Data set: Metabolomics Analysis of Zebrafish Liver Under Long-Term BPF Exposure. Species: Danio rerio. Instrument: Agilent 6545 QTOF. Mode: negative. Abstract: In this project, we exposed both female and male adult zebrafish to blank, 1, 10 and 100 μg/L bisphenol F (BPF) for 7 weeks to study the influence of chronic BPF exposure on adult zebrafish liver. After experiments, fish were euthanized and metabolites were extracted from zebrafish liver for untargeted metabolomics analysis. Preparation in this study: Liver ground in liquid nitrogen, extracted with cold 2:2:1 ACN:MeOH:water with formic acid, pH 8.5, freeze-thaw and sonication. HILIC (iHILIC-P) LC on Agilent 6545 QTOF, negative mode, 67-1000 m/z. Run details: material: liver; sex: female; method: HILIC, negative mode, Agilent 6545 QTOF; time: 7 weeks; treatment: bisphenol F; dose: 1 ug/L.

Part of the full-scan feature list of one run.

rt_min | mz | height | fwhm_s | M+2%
8.40 | 123.0 | 5.1e2 | 12 | -
8.40 | 97.0 | 5.1e2 | 10 | -
8.45 | 101.0 | 4.0e3 | 11 | -
8.45 | 145.0 | 7.3e2 | 12 | -
8.50 | 182.9 | 9.9e2 | 5 | -
8.57 | 75.0 | 1.0e3 | 11 | -
8.57 | 260.9 | 6.7e2 | 13 | -
8.59 | 117.0 | 5.4e4 | 10 | 5
8.59 | 161.0 | 1.7e4 | 9 | 7
8.59 | 73.0 | 1.6e4 | 11 | -
8.59 | 198.9 | 8.6e3 | 8 | -
8.59 | 154.9 | 5.7e3 | 9 | -
8.59 | 236.9 | 4.6e3 | 7 | -
8.59 | 298.9 | 1.5e3 | 8 | -
8.59 | 336.8 | 1.3e3 | 7 | -
8.59 | 200.9 | 1.2e3 | 9 | -
8.59 | 238.9 | 1.1e3 | 7 | -
8.59 | 156.9 | 8.5e2 | 8 | -
8.59 | 292.8 | 6.5e2 | 6 | -
8.59 | 436.8 | 5.1e2 | 5 | -
8.62 | 611.1 | 1.7e3 | 8 | -
8.62 | 305.1 | 9.5e2 | 6 | -
8.65 | 220.9 | 1.9e3 | 12 | -
8.68 | 182.9 | 3.8e3 | 10 | -
8.68 | 138.9 | 3.8e3 | 11 | -
8.70 | 204.9 | 1.7e3 | 8 | -
8.70 | 85.0 | 5.0e2 | 26 | -
8.72 | 145.0 | 2.8e3 | 12 | -
8.73 | 101.0 | 1.6e4 | 12 | -
8.73 | 123.0 | 3.8e3 | 9 | -
8.73 | 167.0 | 2.2e3 | 9 | -
8.73 | 188.9 | 9.0e2 | 9 | -
8.85 | 91.0 | 1.4e3 | 13 | -
8.93 | 579.0 | 2.2e3 | 9 | -
8.97 | 91.0 | 1.4e3 | 6 | -
9.02 | 145.1 | 1.3e3 | 11 | -
9.10 | 104.0 | 2.0e3 | 273 | -
9.13 | 173.1 | 1.3e3 | 11 | -
9.17 | 133.0 | 6.8e2 | 106 | -
9.30 | 320.1 | 1.9e3 | 9 | -
9.31 | 302.1 | 5.9e2 | 9 | -
9.36 | 194.9 | 6.5e2 | 56 | -
9.55 | 97.0 | 4.7e2 | 72 | -
10.13 | 173.0 | 3.6e3 | 186 | -
10.31 | 154.9 | 8.1e2 | 159 | -
10.36 | 96.0 | 6.5e2 | 189 | -
10.36 | 232.9 | 5.6e2 | 137 | -
10.64 | 97.0 | 4.7e2 | 72 | -
10.96 | 95.0 | 9.1e3 | 344 | -
11.55 | 77.0 | 6.8e2 | 238 | -
13.84 | 97.0 | 7.4e2 | 70 | -
13.91 | 156.9 | 6.2e2 | 195 | -
13.92 | 191.0 | 1.3e3 | 134 | -
13.99 | 175.0 | 3.6e3 | 230 | -
15.98 | 293.2 | 5.3e2 | 34 | -
16.00 | 77.0 | 4.8e2 | 40 | -
16.01 | 173.0 | 3.8e3 | 9 | -
16.01 | 337.9 | 2.8e3 | 5 | -
16.01 | 154.9 | 7.2e2 | 6 | -
16.01 | 105.9 | 5.9e2 | 85 | -
16.03 | 249.0 | 4.8e4 | 5 | -
16.03 | 560.9 | 1.6e3 | 5 | -
16.08 | 966.0 | 5.5e3 | 13 | -
16.53 | 119.0 | 1.5e4 | 5 | -
16.70 | 119.0 | 1.4e4 | 14 | -
16.93 | 119.0 | 1.3e4 | 7 | -
17.10 | 119.0 | 1.3e4 | 9 | -
17.26 | 119.0 | 1.2e4 | 7 | -
17.33 | 119.0 | 1.2e4 | 4 | -
17.43 | 119.0 | 1.3e4 | 6 | -
17.61 | 119.0 | 1.2e4 | 6 | -
17.95 | 119.0 | 1.2e4 | 4 | -
18.03 | 119.0 | 1.2e4 | 5 | -
18.75 | 119.0 | 1.2e4 | 16 | -
18.83 | 119.0 | 1.2e4 | 14 | -
19.40 | 119.0 | 1.2e4 | 14 | -
19.53 | 119.0 | 1.2e4 | 13 | -
19.67 | 119.0 | 1.1e4 | 4 | -
19.73 | 119.0 | 1.2e4 | 4 | -
19.80 | 163.0 | 5.9e2 | 326 | -
19.83 | 119.0 | 1.2e4 | 12 | -
20.05 | 119.0 | 1.2e4 | 6 | -
20.17 | 119.0 | 1.1e4 | 8 | -
20.52 | 119.0 | 1.1e4 | 22 | -
20.60 | 119.0 | 1.1e4 | 5 | -
20.70 | 119.0 | 1.1e4 | 4 | -
20.77 | 119.0 | 1.1e4 | 4 | -
20.82 | 119.0 | 1.1e4 | 13 | -
21.19 | 119.0 | 1.1e4 | 5 | -
21.44 | 119.0 | 1.1e4 | 19 | -
22.00 | 119.0 | 1.2e4 | 25 | -
22.15 | 119.0 | 1.1e4 | 11 | -
22.25 | 119.0 | 1.2e4 | 5 | -
22.35 | 119.0 | 1.1e4 | 8 | -
22.50 | 119.0 | 1.2e4 | 6 | -
22.62 | 119.0 | 1.2e4 | 12 | -
22.94 | 119.0 | 1.1e4 | 6 | -
23.02 | 119.0 | 1.2e4 | 6 | -
23.12 | 119.0 | 1.1e4 | 10 | -
23.80 | 119.0 | 1.2e4 | 12 | -
